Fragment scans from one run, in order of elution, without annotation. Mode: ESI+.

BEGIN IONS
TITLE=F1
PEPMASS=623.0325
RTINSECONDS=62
289.9427 6
331.9543 11
351.9595 10
393.9700 23
413.9773 16
415.9722 12
455.9883 18
457.9820 6
475.9934 20
477.9893 38
540.0065 97
541.0091 10
558.0171 32
623.0313 100
END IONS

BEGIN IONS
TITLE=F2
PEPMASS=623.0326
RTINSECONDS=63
289.9440 7
331.9533 13
351.9576 9
393.9694 21
413.9738 13
415.9729 13
455.9865 17
457.9821 7
475.9926 20
477.9886 35
540.0048 91
541.0092 11
558.0132 35
623.0305 100
END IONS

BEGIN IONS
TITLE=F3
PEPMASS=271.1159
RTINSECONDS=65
95.0861 25
105.0705 23
107.0497 16
107.0837 21
123.0449 26
133.1028 25
147.0815 19
151.0417 27
175.1134 17
177.0889 18
181.0884 20
193.0836 32
211.0932 18
271.1190 100
END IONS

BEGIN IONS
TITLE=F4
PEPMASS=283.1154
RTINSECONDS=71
119.0833 39
121.1013 41
123.0800 31
131.0851 33
135.0807 33
151.0401 65
175.1096 38
179.0692 28
180.0660 43
181.0838 40
187.1081 30
221.1135 42
281.0994 53
283.1147 100
END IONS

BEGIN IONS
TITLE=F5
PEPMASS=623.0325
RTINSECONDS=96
289.9440 7
331.9534 11
351.9599 10
393.9705 25
413.9766 16
415.9726 15
455.9873 20
457.9840 7
475.9933 26
477.9888 42
540.0055 100
541.0088 12
558.0168 35
623.0307 92
END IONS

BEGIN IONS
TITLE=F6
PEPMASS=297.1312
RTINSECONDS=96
121.0993 10
133.1010 8
147.0837 10
149.0602 9
150.0963 12
153.0590 8
181.0888 8
182.0058 11
191.1045 9
203.0614 8
203.1123 8
241.1031 9
295.1157 18
297.1306 100
END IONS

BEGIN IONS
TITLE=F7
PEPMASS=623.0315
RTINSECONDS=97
289.9440 7
331.9547 11
351.9604 10
393.9706 20
413.9775 16
415.9727 15
455.9889 21
457.9828 5
475.9933 24
477.9894 41
540.0063 100
541.0090 12
558.0175 34
623.0322 87
END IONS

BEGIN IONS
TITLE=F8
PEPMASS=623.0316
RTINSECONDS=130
331.9536 11
351.9612 11
353.9556 6
393.9709 21
413.9768 14
415.9727 13
455.9880 20
457.9821 7
475.9941 22
477.9897 40
540.0061 100
541.0103 12
558.0174 31
623.0325 94
END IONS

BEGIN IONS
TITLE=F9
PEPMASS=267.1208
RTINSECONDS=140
105.0705 15
109.0675 12
121.1023 15
133.1029 29
149.0984 27
154.0582 13
157.1001 15
162.0902 13
165.0860 13
187.1083 21
221.0945 15
248.0948 15
248.1286 16
267.1212 100
END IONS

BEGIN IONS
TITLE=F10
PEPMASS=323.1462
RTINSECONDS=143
120.0827 15
145.1041 13
161.0962 12
175.0782 12
185.0946 13
188.1483 10
197.1148 13
201.0494 11
221.1168 13
223.1359 13
244.1374 12
255.0512 11
306.2019 13
323.1452 100
END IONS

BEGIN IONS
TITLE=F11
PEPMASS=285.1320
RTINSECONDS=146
107.0864 15
119.0857 15
125.0588 20
145.1009 16
147.0806 16
149.0952 15
159.1151 15
163.1118 12
173.0934 12
177.0921 16
181.0854 15
197.0461 15
283.1513 13
285.1292 100
END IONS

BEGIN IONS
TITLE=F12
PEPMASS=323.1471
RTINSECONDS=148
97.0645 13
123.0827 13
133.1026 16
149.0958 14
163.0725 13
165.0914 16
286.1798 12
288.1915 16
304.1837 11
305.1298 15
306.1378 11
306.2057 15
307.1502 20
323.1464 100
END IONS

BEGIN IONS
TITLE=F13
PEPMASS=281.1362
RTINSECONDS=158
105.0684 15
111.0814 9
119.0857 10
121.0641 11
145.0999 10
147.0808 12
161.1003 10
163.0777 11
189.0871 14
202.0911 10
216.1745 19
244.1742 11
262.1791 16
281.1345 100
END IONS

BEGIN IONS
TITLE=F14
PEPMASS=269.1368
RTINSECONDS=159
99.0462 24
107.0868 25
109.0655 27
131.0849 26
133.1000 28
135.0806 31
145.1033 46
159.0802 25
161.0972 37
165.0927 33
173.0956 29
191.1075 43
193.0855 27
269.1361 100
END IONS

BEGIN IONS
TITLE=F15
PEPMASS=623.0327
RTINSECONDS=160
289.9424 7
331.9535 16
351.9594 9
393.9709 21
413.9774 16
415.9717 13
455.9865 21
457.9813 7
475.9937 22
477.9885 38
540.0045 100
541.0092 13
558.0163 34
623.0297 85
END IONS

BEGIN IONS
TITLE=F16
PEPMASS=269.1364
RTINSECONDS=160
95.0865 35
105.0689 25
109.0643 34
119.0838 23
123.0810 35
125.0628 24
133.1008 27
135.0798 24
137.0591 42
145.0995 42
149.0973 23
151.0400 20
191.1093 21
269.1352 100
END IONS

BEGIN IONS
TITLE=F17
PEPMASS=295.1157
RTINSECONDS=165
119.0856 14
135.0806 20
147.0767 17
149.0991 16
151.0748 13
161.0966 20
189.0902 13
219.1016 22
235.1052 14
276.1623 17
276.1943 15
279.1198 18
293.1024 16
295.1154 100
END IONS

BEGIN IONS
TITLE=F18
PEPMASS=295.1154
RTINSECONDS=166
105.0691 16
123.0424 12
131.0866 12
135.0806 23
137.0988 12
173.0966 14
173.1335 13
175.1151 12
235.1003 12
251.1203 20
276.1605 25
279.1201 27
293.1006 12
295.1149 100
END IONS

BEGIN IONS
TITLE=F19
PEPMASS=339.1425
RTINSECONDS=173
107.0874 23
135.0813 25
147.0801 26
149.0966 30
167.1056 22
175.1091 24
185.1324 37
187.1477 22
259.1313 23
305.1399 22
321.1319 36
323.1487 23
337.1582 54
339.1406 100
END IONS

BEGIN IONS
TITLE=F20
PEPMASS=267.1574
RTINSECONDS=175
105.0689 17
109.0659 14
119.0851 18
123.0799 16
133.0993 19
145.1002 20
151.0383 26
159.1144 21
161.0970 14
163.1105 13
191.1046 19
205.1212 21
248.2015 13
267.1556 100
END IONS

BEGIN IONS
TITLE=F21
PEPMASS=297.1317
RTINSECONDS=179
95.0519 37
109.0657 42
133.1018 36
159.0811 48
163.0759 38
175.1114 48
179.1067 36
181.0869 48
205.0869 35
217.1234 40
221.1153 35
281.1354 41
295.1523 38
297.1306 100
END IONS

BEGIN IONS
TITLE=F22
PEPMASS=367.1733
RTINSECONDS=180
109.0657 8
141.0888 6
147.0814 7
149.0969 10
181.0817 7
189.0908 7
201.1289 7
203.1124 9
251.1271 8
262.1424 10
351.1787 8
365.1530 35
365.1926 19
367.1712 100
END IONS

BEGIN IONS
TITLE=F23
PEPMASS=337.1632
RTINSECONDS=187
107.0847 28
109.0660 20
121.1021 17
123.0797 15
136.0611 15
143.1184 15
145.0996 31
157.1000 15
187.1152 15
195.1024 15
203.1065 16
302.2453 18
335.1450 19
337.1639 100
END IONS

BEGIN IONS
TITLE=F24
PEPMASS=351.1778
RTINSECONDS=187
107.0850 11
111.0817 8
123.0799 8
125.0601 8
135.0789 8
137.0597 8
145.1037 8
149.0969 11
159.1164 8
161.0976 7
316.2304 8
334.2401 10
349.1679 15
351.1779 100
END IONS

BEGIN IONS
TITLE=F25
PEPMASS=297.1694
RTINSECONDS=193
119.0853 44
133.1005 28
135.0821 28
145.1017 42
149.0980 28
157.0994 32
159.1155 31
161.0969 30
181.0878 31
189.1284 47
191.1050 31
203.1076 36
217.1209 39
297.1666 100
END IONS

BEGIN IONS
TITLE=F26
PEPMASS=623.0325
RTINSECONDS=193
289.9429 7
331.9521 11
351.9586 10
393.9698 23
413.9752 17
415.9705 13
455.9872 21
457.9826 7
475.9939 22
477.9884 37
540.0059 100
541.0081 11
558.0154 34
623.0314 99
END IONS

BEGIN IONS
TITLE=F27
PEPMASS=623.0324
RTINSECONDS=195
289.9413 7
331.9532 11
351.9586 9
393.9704 21
413.9762 15
415.9723 16
455.9871 23
457.9827 8
475.9930 21
477.9883 39
540.0061 100
541.0054 12
558.0170 35
623.0317 99
END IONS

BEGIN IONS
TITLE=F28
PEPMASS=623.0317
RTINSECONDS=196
289.9434 6
331.9536 11
351.9603 8
393.9709 21
413.9769 13
415.9729 12
455.9862 19
457.9827 7
475.9929 23
477.9889 37
540.0046 100
541.0089 12
558.0167 35
623.0315 96
END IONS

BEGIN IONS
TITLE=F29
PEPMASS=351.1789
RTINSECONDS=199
119.0861 16
157.0996 13
161.0976 15
165.0918 10
173.0921 12
175.1153 12
183.1090 16
187.1137 14
189.0936 12
197.1279 11
229.1225 11
335.1491 12
349.1599 12
351.1772 100
END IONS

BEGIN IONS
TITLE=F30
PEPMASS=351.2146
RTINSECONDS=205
99.0456 16
121.0995 16
131.0848 16
133.1026 22
135.0811 17
145.1024 21
149.1002 19
151.0748 17
175.1092 15
199.1114 15
231.1351 15
291.1940 31
349.1574 18
351.2134 100
END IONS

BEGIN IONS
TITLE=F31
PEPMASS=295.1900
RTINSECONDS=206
107.0516 58
109.1008 54
121.1026 49
125.0601 47
133.1030 47
135.0763 50
145.1013 67
149.0954 70
161.1322 48
173.1312 70
187.0750 50
251.1581 100
276.1568 50
293.1347 62
END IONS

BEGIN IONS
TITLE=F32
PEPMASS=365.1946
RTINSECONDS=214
95.0855 11
107.0854 17
109.0990 19
119.0833 12
121.0994 12
135.1156 11
145.0993 11
159.1155 11
161.0936 11
173.1321 10
177.0898 9
321.1642 16
363.1782 20
365.1911 100
END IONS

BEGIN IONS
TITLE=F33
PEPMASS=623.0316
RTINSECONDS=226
289.9418 7
331.9548 11
351.9593 8
393.9716 17
413.9768 16
415.9719 13
455.9867 19
457.9810 7
475.9931 24
477.9892 36
540.0056 100
541.0079 12
558.0164 30
623.0312 89
END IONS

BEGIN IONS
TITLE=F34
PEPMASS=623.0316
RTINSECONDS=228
331.9516 13
351.9594 8
353.9524 5
393.9683 20
413.9751 13
415.9724 11
455.9843 20
457.9816 7
475.9920 23
477.9867 41
540.0039 100
541.0085 13
558.0141 30
623.0302 98
END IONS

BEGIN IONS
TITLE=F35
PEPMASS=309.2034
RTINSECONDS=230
95.0860 25
123.0780 26
135.1180 26
145.1001 21
147.1178 21
149.0954 19
159.0801 20
159.1175 26
161.1321 19
167.1073 24
189.1282 18
233.1525 20
275.1374 23
309.2032 100
END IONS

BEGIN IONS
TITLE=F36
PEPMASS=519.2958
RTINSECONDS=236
133.1009 50
145.1004 69
149.0941 65
161.0940 60
173.0965 57
173.1304 45
175.1106 56
181.0877 46
185.1324 50
201.1256 46
213.1241 46
239.1453 46
501.2919 58
517.2949 100
END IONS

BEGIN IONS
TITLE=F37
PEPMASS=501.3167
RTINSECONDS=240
119.0863 89
147.0804 88
149.0980 86
159.1154 100
161.0968 79
173.1334 100
175.1118 84
179.1072 81
183.1013 92
185.1322 87
189.1300 97
213.1245 81
231.1391 93
501.3152 93
END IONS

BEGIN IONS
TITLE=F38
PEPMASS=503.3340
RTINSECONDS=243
109.1003 36
131.0862 32
133.1024 35
135.0800 30
145.1014 38
159.1173 39
163.1135 30
173.1314 52
175.1115 31
177.0906 34
187.1471 34
215.1424 31
231.1379 34
503.3328 100
END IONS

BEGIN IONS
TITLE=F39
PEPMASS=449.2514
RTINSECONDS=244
133.0968 13
147.1183 10
149.0961 13
159.1164 19
161.0965 14
165.0906 13
171.1160 11
173.1324 13
183.1025 12
213.1255 12
309.1655 12
447.1965 23
447.2375 19
449.2463 100
END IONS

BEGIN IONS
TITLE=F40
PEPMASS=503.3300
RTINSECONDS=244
107.0857 95
145.1000 69
159.1169 92
173.0935 100
173.1327 73
175.1478 75
177.1288 70
183.1022 69
187.1469 73
203.1436 72
233.1516 70
485.3255 82
501.3159 71
503.3325 93
END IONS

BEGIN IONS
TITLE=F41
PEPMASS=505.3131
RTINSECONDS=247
133.1004 29
145.1027 40
159.1175 41
161.0983 30
163.1115 38
165.0898 29
171.1153 34
173.1338 29
187.1476 46
189.1266 31
231.1382 30
487.3102 30
503.2281 35
505.3138 100
END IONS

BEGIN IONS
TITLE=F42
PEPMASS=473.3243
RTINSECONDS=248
109.1009 100
121.1021 74
133.1012 96
145.1028 85
159.1187 67
187.1130 75
199.1119 71
213.1262 68
223.1126 67
223.1481 72
225.1287 68
265.1592 78
266.1677 89
301.1761 69
END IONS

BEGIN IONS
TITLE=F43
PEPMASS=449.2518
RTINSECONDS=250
109.1007 9
125.0595 7
135.0802 10
145.0992 13
149.0957 9
159.1146 11
171.1168 8
175.1099 9
191.1082 10
201.1276 10
205.1227 12
405.2255 9
447.2338 16
449.2496 100
END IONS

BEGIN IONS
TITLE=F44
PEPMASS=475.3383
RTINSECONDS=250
121.1002 66
123.0820 61
133.1006 88
135.1151 75
147.1161 64
159.1175 100
161.0944 86
161.1337 79
163.1123 58
173.1329 76
175.1106 90
189.1293 57
191.1040 67
473.2523 85
END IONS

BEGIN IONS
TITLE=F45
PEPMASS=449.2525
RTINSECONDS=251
133.1022 37
159.1172 20
173.0956 22
175.1085 22
177.0895 18
183.1121 17
187.1487 22
189.1246 18
201.1283 16
205.1230 20
247.1319 17
447.1998 19
447.2339 41
449.2501 100
END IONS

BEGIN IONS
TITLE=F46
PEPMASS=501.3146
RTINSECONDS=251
121.1004 75
145.1005 56
147.1146 50
159.1178 59
161.0962 53
173.1319 100
175.1098 56
175.1467 87
187.1462 76
215.1422 60
243.1382 50
467.3183 52
483.3111 56
501.3195 93
END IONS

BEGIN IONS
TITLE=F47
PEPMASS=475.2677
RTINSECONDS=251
121.0997 45
133.1008 46
147.1166 38
149.1299 41
161.0975 37
161.1333 41
173.1314 54
175.1117 46
175.1479 55
187.1469 54
203.1418 39
289.1431 40
437.3049 40
475.2614 100
END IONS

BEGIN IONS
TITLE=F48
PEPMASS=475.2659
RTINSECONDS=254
133.0999 41
135.1156 38
145.1001 48
147.1170 37
149.1323 42
173.0946 46
173.1326 37
175.1116 44
187.1476 46
189.1250 41
201.1277 37
201.1626 36
217.1199 42
475.2597 100
END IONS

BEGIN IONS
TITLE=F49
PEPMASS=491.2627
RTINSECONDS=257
109.1016 12
121.1015 18
133.0999 12
145.1007 14
147.1147 12
149.0959 16
159.1157 15
183.1148 12
189.1276 14
191.1044 13
199.1456 12
285.1856 16
489.2450 32
491.2604 100
END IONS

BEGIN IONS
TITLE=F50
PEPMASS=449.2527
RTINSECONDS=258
107.0847 20
109.0639 16
121.1018 22
147.1165 19
149.1318 15
153.0919 17
159.1168 15
185.1349 21
191.1051 17
201.1278 22
447.1964 18
447.2331 36
447.2887 20
449.2500 100
END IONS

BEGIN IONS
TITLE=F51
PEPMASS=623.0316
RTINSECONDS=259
289.9444 7
331.9541 12
351.9604 11
393.9704 21
413.9767 15
415.9733 15
455.9874 18
457.9823 6
475.9940 24
477.9885 38
540.0053 100
541.0082 12
558.0168 31
623.0323 78
END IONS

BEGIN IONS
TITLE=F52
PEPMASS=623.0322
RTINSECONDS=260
331.9523 12
351.9608 10
353.9541 6
393.9710 25
413.9767 16
415.9707 15
455.9877 19
457.9841 7
475.9928 24
477.9896 37
540.0059 100
541.0082 12
558.0163 36
623.0320 96
END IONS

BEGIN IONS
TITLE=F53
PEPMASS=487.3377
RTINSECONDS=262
121.1021 21
133.1008 28
135.1169 20
145.1016 16
147.1163 20
159.1165 15
161.0965 15
173.1318 23
175.1120 20
175.1486 21
189.1276 21
469.2971 15
469.3343 16
487.3411 100
END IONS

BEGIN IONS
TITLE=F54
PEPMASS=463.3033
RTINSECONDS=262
133.1031 74
145.1019 79
147.1161 74
157.1033 57
173.1340 93
175.1465 70
185.1334 86
187.1473 87
191.1053 61
191.1409 78
203.1422 61
381.2784 71
461.2123 100
461.2487 69
END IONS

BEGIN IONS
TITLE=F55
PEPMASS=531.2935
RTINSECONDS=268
107.0862 43
123.0812 33
133.1007 40
135.0790 34
165.0903 27
185.1305 30
193.1222 28
215.1432 27
217.1202 35
471.2756 26
513.2841 27
529.2375 36
529.2775 43
531.2874 100
END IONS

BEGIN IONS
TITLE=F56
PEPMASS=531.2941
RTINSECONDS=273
107.0852 29
119.0847 25
123.1157 39
147.1152 31
163.1102 29
173.1339 36
183.1018 32
187.1480 28
191.1063 29
203.1075 31
219.1351 32
513.2790 33
529.2781 48
531.2885 100
END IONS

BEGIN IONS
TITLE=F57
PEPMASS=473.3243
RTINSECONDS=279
121.1031 66
131.0857 63
133.1011 81
135.1155 94
147.1176 100
149.0949 75
149.1316 61
159.1155 64
161.1313 66
163.1111 62
173.1326 64
187.1469 97
213.1244 64
427.2891 62
END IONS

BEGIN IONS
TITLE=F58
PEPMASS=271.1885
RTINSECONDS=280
95.0799 8
107.0830 12
121.0675 9
124.0874 7
149.0863 7
161.1311 8
162.0667 8
163.0716 8
167.0836 7
173.0924 7
183.1137 8
197.1286 7
232.1723 6
271.1862 100
END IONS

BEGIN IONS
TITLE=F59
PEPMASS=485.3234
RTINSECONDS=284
133.1000 71
145.1013 81
147.1160 68
161.1315 78
171.1181 67
175.1091 64
185.0959 61
185.1300 88
187.1122 79
187.1468 85
189.1250 73
233.1536 70
467.3136 70
485.3196 100
END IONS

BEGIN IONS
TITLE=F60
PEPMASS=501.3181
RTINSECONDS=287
133.1004 56
135.1162 51
159.1177 45
161.1324 44
173.1310 60
175.1484 57
185.1330 48
187.1103 56
187.1461 57
190.0492 78
201.1623 46
203.1420 60
499.3067 46
501.3116 100
END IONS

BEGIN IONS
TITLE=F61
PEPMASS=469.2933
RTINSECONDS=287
107.0862 63
133.1016 59
135.1174 63
147.1180 59
159.1169 60
173.1329 65
177.0901 100
187.1121 49
187.1485 57
215.1418 49
240.1149 53
331.1512 60
435.2878 50
469.2899 53
END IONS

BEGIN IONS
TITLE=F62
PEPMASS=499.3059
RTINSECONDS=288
133.1009 61
147.1172 80
149.0977 67
161.0952 62
173.1333 73
175.1120 69
175.1470 90
177.1279 65
203.1082 100
215.1439 62
453.3004 64
481.2968 77
483.3095 66
499.3011 99
END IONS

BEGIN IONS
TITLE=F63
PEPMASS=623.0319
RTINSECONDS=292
289.9420 6
331.9534 12
351.9595 10
393.9695 23
413.9758 15
415.9713 15
455.9868 24
457.9846 7
475.9937 23
477.9894 41
540.0065 100
541.0091 14
558.0166 37
623.0320 98
END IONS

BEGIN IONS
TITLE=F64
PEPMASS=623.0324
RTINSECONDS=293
289.9434 7
331.9532 11
351.9595 10
393.9702 25
413.9755 15
415.9721 13
455.9864 17
457.9820 8
475.9918 28
477.9886 40
540.0043 100
541.0101 11
558.0151 33
623.0299 94
END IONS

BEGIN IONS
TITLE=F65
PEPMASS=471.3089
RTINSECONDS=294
107.0856 53
119.0847 62
131.0856 49
133.1006 50
147.1149 59
155.1417 85
173.1321 73
183.1180 50
187.1452 49
197.1321 49
377.2480 73
415.2458 100
455.3155 55
471.3039 52
END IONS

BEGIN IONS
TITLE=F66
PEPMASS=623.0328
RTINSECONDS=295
289.9437 7
331.9531 12
351.9590 9
393.9689 23
413.9770 14
415.9721 14
455.9863 18
457.9825 8
475.9922 25
477.9879 38
540.0053 100
541.0071 13
558.0151 30
623.0317 91
END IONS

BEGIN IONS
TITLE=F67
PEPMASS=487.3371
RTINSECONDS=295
121.1011 75
133.1004 66
161.1315 86
171.1177 71
173.1322 75
175.1470 78
185.1333 77
187.1472 62
189.1265 62
189.1619 67
213.1613 65
215.1427 64
469.3338 100
487.3373 84
END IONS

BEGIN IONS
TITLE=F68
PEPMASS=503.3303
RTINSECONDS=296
109.1007 64
119.0847 75
121.1016 49
133.1007 75
135.1164 87
145.1008 67
159.1156 100
171.1159 49
173.1317 58
175.1472 68
187.1116 58
187.1475 62
199.1460 55
203.1422 62
END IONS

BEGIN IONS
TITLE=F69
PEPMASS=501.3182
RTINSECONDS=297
119.0862 62
121.1011 97
133.1006 100
147.1172 83
159.1163 87
165.0924 62
171.1171 61
173.1307 73
175.1456 87
185.1309 68
189.1646 62
201.1257 85
241.1597 61
501.3157 76
END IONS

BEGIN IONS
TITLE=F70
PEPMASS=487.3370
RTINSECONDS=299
109.1013 57
121.1012 62
133.1011 81
135.1165 55
145.1032 54
147.1159 80
159.1158 56
161.1320 54
173.1321 61
175.1480 54
187.1471 61
469.3295 98
485.3254 73
487.3370 100
END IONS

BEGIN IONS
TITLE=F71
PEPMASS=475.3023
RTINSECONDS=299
121.1000 48
123.1152 42
133.0996 63
145.1011 47
147.1175 42
159.1144 48
161.0979 52
161.1320 60
173.1305 46
175.1109 41
175.1474 44
187.1493 43
189.1635 43
475.3006 100
END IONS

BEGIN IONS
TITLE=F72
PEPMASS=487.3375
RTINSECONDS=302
109.1005 55
119.0857 53
121.1005 53
133.1041 46
137.0955 45
159.1163 54
161.1323 48
175.1479 51
187.1113 51
189.1625 64
203.1418 48
315.1609 47
467.3156 47
485.3270 100
END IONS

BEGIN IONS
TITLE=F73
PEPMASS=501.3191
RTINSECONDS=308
107.0859 53
109.1025 45
121.1018 48
159.1166 45
163.1115 43
173.1308 49
175.1454 64
185.1333 42
187.1479 56
213.1663 43
217.1212 52
483.3107 44
499.3040 55
501.3164 100
END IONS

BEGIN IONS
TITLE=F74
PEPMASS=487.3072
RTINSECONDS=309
119.0846 65
135.1163 54
147.1160 52
149.1312 52
161.1318 58
173.1319 58
175.1481 60
187.1479 69
189.1631 59
201.1260 69
397.3089 55
443.3141 100
453.3365 65
487.3087 51
END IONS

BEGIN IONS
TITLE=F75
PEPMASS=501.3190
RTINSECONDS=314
121.1022 57
145.1006 71
147.1184 57
159.1149 67
161.1327 68
173.1338 80
175.1127 55
187.1467 68
189.1629 86
201.1307 54
233.1530 54
235.1673 54
499.3085 55
501.3169 100
END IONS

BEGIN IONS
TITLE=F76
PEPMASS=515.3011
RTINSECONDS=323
121.1031 33
147.1168 44
149.1326 37
159.1155 45
175.1492 39
189.1276 48
193.1221 44
201.1630 36
399.2847 47
441.2988 58
469.2903 47
497.2890 37
513.3195 47
515.2955 100
END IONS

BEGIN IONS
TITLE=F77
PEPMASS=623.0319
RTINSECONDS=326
240.1734 9
331.9537 10
393.9716 20
413.9759 14
415.9733 14
455.9866 21
457.9845 7
475.9933 21
477.9892 38
540.0044 100
541.0068 11
558.0158 35
562.2612 9
623.0305 98
END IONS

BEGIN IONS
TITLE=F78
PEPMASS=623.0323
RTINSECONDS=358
289.9435 6
331.9540 10
351.9593 10
393.9703 20
413.9746 12
415.9716 13
455.9872 24
475.9945 24
477.9883 40
478.9917 6
540.0047 100
541.0070 14
558.0159 34
623.0313 88
END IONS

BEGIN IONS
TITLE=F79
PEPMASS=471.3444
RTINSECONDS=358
109.1021 35
121.1017 63
133.1017 48
135.1170 37
145.1010 40
147.1181 60
149.0964 41
149.1360 40
159.1185 47
187.1447 47
189.1635 71
215.1796 37
453.3358 38
471.3431 100
END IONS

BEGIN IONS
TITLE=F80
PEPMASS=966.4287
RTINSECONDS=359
107.0865 10
127.0728 8
181.0864 8
344.2322 8
404.2505 9
471.3144 7
495.3100 8
846.3924 10
847.3914 8
848.3871 8
906.4018 22
907.4138 19
963.5064 9
966.4285 100
END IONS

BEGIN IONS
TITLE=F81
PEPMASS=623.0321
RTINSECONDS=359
331.9539 13
351.9595 10
353.9556 6
393.9691 19
413.9760 15
415.9719 13
455.9854 22
457.9819 7
475.9925 24
477.9893 37
540.0059 100
541.0076 13
558.0160 32
623.0309 91
END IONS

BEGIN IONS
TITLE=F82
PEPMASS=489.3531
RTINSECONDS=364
95.0857 50
105.0686 62
109.1015 48
159.1140 47
161.0942 49
163.1095 51
173.0946 55
173.1324 58
175.1104 53
175.1481 73
187.1494 49
189.1640 64
221.1920 50
487.3376 100
END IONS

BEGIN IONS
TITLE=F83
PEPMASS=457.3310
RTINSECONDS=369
107.0860 74
109.1016 79
121.1010 71
133.0995 65
135.1180 67
147.1144 69
149.1324 71
159.1150 57
175.1474 54
177.1645 73
187.1485 68
189.1638 100
203.1783 70
421.3478 65
END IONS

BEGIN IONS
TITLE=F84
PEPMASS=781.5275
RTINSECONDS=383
109.1003 1
121.1010 1
131.0853 1
133.0860 1
133.1031 1
149.0970 1
184.0754 1
203.1821 1
221.1537 1
249.1860 1
397.2355 1
779.4396 1
779.4927 1
781.5270 100
END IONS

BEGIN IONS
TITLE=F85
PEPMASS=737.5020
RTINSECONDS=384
133.0850 1
184.0732 1
737.5023 100
END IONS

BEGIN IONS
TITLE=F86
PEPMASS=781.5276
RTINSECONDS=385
107.0847 1
121.1001 1
155.1087 1
157.0969 1
184.0721 2
191.1143 1
193.1248 1
203.1787 1
214.1295 1
249.1483 1
317.2157 1
349.1854 1
499.3693 1
781.5281 100
END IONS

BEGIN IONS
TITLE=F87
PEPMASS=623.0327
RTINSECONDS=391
289.9420 6
331.9537 12
351.9590 6
393.9711 22
413.9776 15
415.9726 14
455.9869 21
457.9819 6
475.9934 21
477.9897 35
540.0057 100
541.0077 10
558.0156 33
623.0315 92
END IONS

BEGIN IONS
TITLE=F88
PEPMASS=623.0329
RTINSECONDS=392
289.9440 6
331.9529 13
351.9603 8
393.9703 25
413.9768 15
415.9724 14
455.9865 23
457.9817 6
475.9934 25
477.9903 42
540.0063 100
541.0101 13
558.0164 32
623.0315 95
END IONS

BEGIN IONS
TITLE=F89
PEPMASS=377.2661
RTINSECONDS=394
157.0997 11
195.1172 9
207.1178 9
209.1327 24
211.1473 11
222.1406 8
223.1491 13
234.1435 10
235.1484 24
249.1634 26
250.1700 27
251.1776 21
375.3043 33
377.2670 100
END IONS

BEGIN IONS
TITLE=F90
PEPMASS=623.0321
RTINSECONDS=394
287.9478 7
289.9437 6
331.9540 9
351.9608 6
393.9707 23
413.9747 15
415.9726 17
455.9862 19
475.9933 22
477.9872 41
540.0055 97
541.0099 12
558.0178 29
623.0311 100
END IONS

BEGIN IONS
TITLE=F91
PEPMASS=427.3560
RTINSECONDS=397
121.1007 38
133.0997 65
147.1175 51
149.1322 36
159.1144 37
161.1315 51
165.0215 39
173.1339 42
175.1109 60
175.1468 45
201.1647 41
225.1657 33
409.3457 45
427.3520 100
END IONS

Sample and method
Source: Atta texana
MS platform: maXis
Setting: fungus garden layer D
Method: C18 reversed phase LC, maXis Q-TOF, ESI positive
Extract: dichloromethane-methanol (2:1)
Material: fungus garden
Data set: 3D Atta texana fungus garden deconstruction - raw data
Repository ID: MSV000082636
